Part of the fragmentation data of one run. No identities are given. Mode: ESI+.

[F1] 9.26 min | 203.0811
ms2 = [
    (203.0806, 999),
    (185.0070, 249),
    (170.9906, 101),
    (167.1024, 75),
    (171.9954, 43),
    (170.9723, 42),
    (166.9942, 37),
    (171.0121, 22),
    (152.9774, 19),
    (185.0589, 17),
    (82.9433, 14)
]

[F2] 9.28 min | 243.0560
ms2 = [
    (243.0558, 999),
    (211.0258, 494),
    (214.8800, 435),
    (210.9484, 430),
    (210.9118, 398),
    (185.0755, 348),
    (56.9646, 342),
    (192.9028, 297),
    (128.0741, 242),
    (210.9751, 164),
    (224.9889, 162),
    (225.1131, 157),
    (192.9218, 127),
    (229.0352, 114),
    (225.0452, 85),
    (225.0616, 34),
    (210.1262, 28)
]

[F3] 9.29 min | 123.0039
ms2 = [
    (123.0048, 999),
    (95.0102, 207),
    (90.9807, 143),
    (64.9972, 106),
    (113.9715, 106),
    (79.0533, 50),
    (106.9784, 42),
    (107.9638, 41),
    (58.9494, 31),
    (72.9351, 23),
    (90.9022, 22),
    (92.9949, 13),
    (86.9925, 7),
    (107.9821, 7)
]

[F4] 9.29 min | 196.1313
ms2 = [
    (146.0444, 999),
    (84.9599, 733),
    (140.9204, 688),
    (146.9606, 594),
    (134.0949, 506),
    (85.9616, 273),
    (51.0217, 123),
    (55.9340, 58),
    (146.0755, 55)
]

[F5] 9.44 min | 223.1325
ms2 = [
    (172.9341, 999),
    (190.9483, 785),
    (204.9753, 783),
    (139.0418, 568),
    (153.0207, 450),
    (86.9605, 335),
    (84.9561, 330),
    (186.9707, 326),
    (81.0016, 326),
    (114.9634, 325),
    (158.9817, 300),
    (178.1242, 288),
    (164.9277, 260),
    (165.0917, 257),
    (154.9739, 180),
    (191.1053, 144),
    (173.0723, 126),
    (205.0035, 124)
]

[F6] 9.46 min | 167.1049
ms2 = [
    (88.9509, 999),
    (167.1024, 617),
    (135.0215, 565),
    (77.0372, 417),
    (138.9674, 317),
    (84.9607, 285),
    (121.1044, 272),
    (104.9478, 249),
    (120.9540, 237),
    (121.0036, 154),
    (79.0547, 135),
    (74.9313, 131),
    (130.9457, 118),
    (98.9867, 105),
    (58.9416, 59),
    (104.9715, 37),
    (88.9923, 26)
]

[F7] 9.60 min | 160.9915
ms2 = [
    (160.9923, 999),
    (117.0011, 619),
    (97.0041, 341),
    (84.9593, 232),
    (129.0219, 227),
    (133.0221, 220),
    (56.9668, 205),
    (100.9986, 103),
    (99.0458, 78),
    (85.0136, 65),
    (68.9811, 58),
    (116.9768, 55),
    (114.9851, 50),
    (85.0233, 45),
    (100.9297, 40),
    (116.9607, 40),
    (118.0069, 33)
]

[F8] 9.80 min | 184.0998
ms2 = [
    (184.1000, 999),
    (151.9873, 111),
    (154.0531, 108),
    (65.0411, 28),
    (166.0586, 9)
]

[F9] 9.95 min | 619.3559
ms2 = [
    (619.3540, 999),
    (617.7034, 77),
    (617.6490, 63),
    (615.6566, 58),
    (599.2709, 54),
    (617.0287, 54),
    (614.6500, 54),
    (615.5726, 53),
    (615.2921, 53),
    (610.3523, 52),
    (617.5944, 51),
    (600.3259, 49),
    (541.4646, 44),
    (615.0223, 43),
    (615.0511, 30),
    (591.3839, 25),
    (177.1069, 21),
    (425.2393, 21)
]

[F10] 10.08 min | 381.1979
ms2 = [
    (381.1967, 999),
    (373.2165, 73),
    (329.0372, 15),
    (144.0752, 14),
    (210.1145, 12),
    (373.7081, 9),
    (196.0911, 8),
    (374.2120, 6),
    (349.8563, 5)
]

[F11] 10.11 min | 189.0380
ms2 = [
    (57.0341, 999),
    (78.9237, 947),
    (159.0772, 546),
    (110.9669, 433),
    (142.9524, 404),
    (51.9380, 400),
    (112.8449, 186),
    (127.1364, 148),
    (59.0084, 62),
    (78.9603, 49),
    (170.8757, 44)
]

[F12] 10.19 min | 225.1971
ms2 = [
    (225.1981, 999),
    (160.9371, 788),
    (161.9392, 700),
    (121.0631, 419),
    (155.1164, 334),
    (179.0697, 291),
    (144.9121, 266),
    (188.9277, 264),
    (55.0534, 234),
    (142.9608, 223),
    (173.9328, 218),
    (197.1053, 167),
    (192.9387, 125),
    (84.9593, 94),
    (160.9684, 69)
]

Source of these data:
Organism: Mus musculus
Instrument: 6545 Q-TOF LC/MS
Latitude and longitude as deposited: 40.00 N, 83.02 W
Material: bronchoalveolar lavage fluid
Health: healthy
Extract: chloroform-methanol-water (1:3:1)
Treatment: untreated control
Dataset: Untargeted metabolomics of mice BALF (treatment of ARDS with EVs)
